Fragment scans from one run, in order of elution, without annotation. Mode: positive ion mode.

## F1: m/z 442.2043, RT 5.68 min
# Mass | Int.
442.2015 | 1000
424.1902 | 352
286.0878 | 229
425.1922 | 197
440.1817 | 127
392.1690 | 63
203.0359 | 56
394.1823 | 54
186.1589 | 52
426.1910 | 48
233.0529 | 46
137.0977 | 45
350.7877 | 45
395.9110 | 44
234.0596 | 43
260.1044 | 43
288.9420 | 42
384.1640 | 42

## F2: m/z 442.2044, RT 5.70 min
# Mass | Int.
442.2011 | 1000
424.1910 | 661
425.1924 | 335
286.0849 | 207
440.1949 | 156
203.0348 | 129
427.2006 | 126
411.1801 | 103
287.0919 | 98
392.1560 | 94
245.1510 | 92
396.1990 | 92
318.0764 | 88
439.7851 | 88
428.1780 | 85
223.0686 | 84
156.0609 | 81
217.0868 | 81

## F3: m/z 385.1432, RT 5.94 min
# Mass | Int.
385.1403 | 1000
317.0786 | 440
318.0811 | 136
227.0989 | 64
197.0362 | 58
285.2417 | 57
304.1468 | 53
354.2485 | 53
124.0715 | 52
312.1648 | 51
355.1763 | 49
313.1889 | 46
319.0381 | 46
330.1717 | 45
309.1970 | 44
382.2392 | 44
257.1014 | 43
298.0341 | 43

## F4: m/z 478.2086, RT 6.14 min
# Mass | Int.
478.2048 | 1000
460.1937 | 144
476.2296 | 76
287.1609 | 51
220.0743 | 40
202.1188 | 38
318.1107 | 36
461.2039 | 34
188.1035 | 31
290.1126 | 28
398.2223 | 26
234.0847 | 22
462.1895 | 22
244.1377 | 21
476.1936 | 21
236.0785 | 20
270.9978 | 20
457.7281 | 19

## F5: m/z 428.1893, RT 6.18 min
# Mass | Int.
428.1841 | 1000
410.1730 | 143
411.1812 | 125
245.1089 | 120
426.1756 | 117
225.1599 | 99
359.2124 | 90
183.0703 | 85
203.0348 | 64
396.1676 | 61
381.2378 | 59
285.1412 | 58
425.1922 | 58
121.0663 | 57
341.1987 | 57
389.4225 | 57
313.1120 | 55
360.2171 | 55

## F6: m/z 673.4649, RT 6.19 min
# Mass | Int.
359.2156 | 1000
337.2330 | 139
360.2159 | 137
361.2364 | 120
341.2073 | 91
191.0667 | 88
216.1121 | 81
231.0937 | 80
215.1438 | 73
487.1842 | 73
116.9972 | 70
490.7755 | 70
82.0875 | 65
246.1036 | 65
304.1923 | 64
203.0603 | 62
534.3607 | 62
219.1323 | 61

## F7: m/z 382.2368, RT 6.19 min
# Mass | Int.
382.2328 | 1000
354.2060 | 112
117.0704 | 98
163.0746 | 93
258.0504 | 89
209.0195 | 88
319.2626 | 86
189.0644 | 84
324.8630 | 82
335.1999 | 82
362.0513 | 82
367.2047 | 80
257.0443 | 77
340.1078 | 77
343.1242 | 77
100.9680 | 75
151.0420 | 75
301.1487 | 70

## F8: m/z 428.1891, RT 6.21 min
# Mass | Int.
428.1858 | 1000
410.1753 | 161
411.1788 | 97
359.2130 | 94
426.1954 | 67
425.1991 | 53
239.0954 | 44
412.1725 | 41
81.0522 | 41
315.0941 | 36
415.2566 | 32
203.0727 | 32
382.2024 | 31
245.1053 | 30
153.0619 | 29
229.1134 | 28
109.1011 | 28
283.1352 | 27

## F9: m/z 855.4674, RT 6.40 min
# Mass | Int.
855.4655 | 1000
853.4682 | 492
852.4607 | 306
851.4661 | 202
430.2093 | 175
480.2193 | 169
837.4476 | 162
464.1971 | 148
149.0457 | 142
398.2354 | 139
244.1340 | 137
400.2461 | 137
229.1138 | 130
396.2581 | 130
432.2180 | 130
356.2663 | 128
755.4419 | 128
223.1640 | 124

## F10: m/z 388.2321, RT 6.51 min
# Mass | Int.
370.2177 | 1000
178.0679 | 438
371.2199 | 347
338.1931 | 345
388.2345 | 145
256.1092 | 140
216.0869 | 93
349.1790 | 88
105.0687 | 86
372.2324 | 86
162.0354 | 85
149.0323 | 84
152.0549 | 84
97.0086 | 79
245.1246 | 79
370.2895 | 68
372.2029 | 68
232.1193 | 67

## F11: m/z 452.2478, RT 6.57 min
# Mass | Int.
178.0672 | 1000
387.2219 | 452
418.2429 | 430
386.2162 | 376
370.2170 | 370
193.0921 | 332
372.1959 | 325
192.0842 | 262
150.0360 | 257
354.1906 | 256
359.2281 | 256
338.1928 | 246
151.0460 | 244
404.2265 | 232
230.1019 | 220
345.2043 | 210
452.2455 | 193
248.1109 | 187

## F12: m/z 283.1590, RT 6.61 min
# Mass | Int.
265.1514 | 1000
167.0410 | 757
111.1167 | 648
107.9652 | 635
137.0956 | 635
188.0649 | 581
281.1203 | 554
139.1446 | 541
123.1163 | 527
215.1767 | 527
267.1494 | 527
263.2342 | 514
235.0690 | 500
209.1326 | 487
267.2145 | 419

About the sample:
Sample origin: Cyanobacteria
Acquired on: maXis
Preparation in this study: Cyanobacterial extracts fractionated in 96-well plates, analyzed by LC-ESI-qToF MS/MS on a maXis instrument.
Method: LC-ESI-qToF MS/MS, maXis
Data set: Cyanobacteria
MassIVE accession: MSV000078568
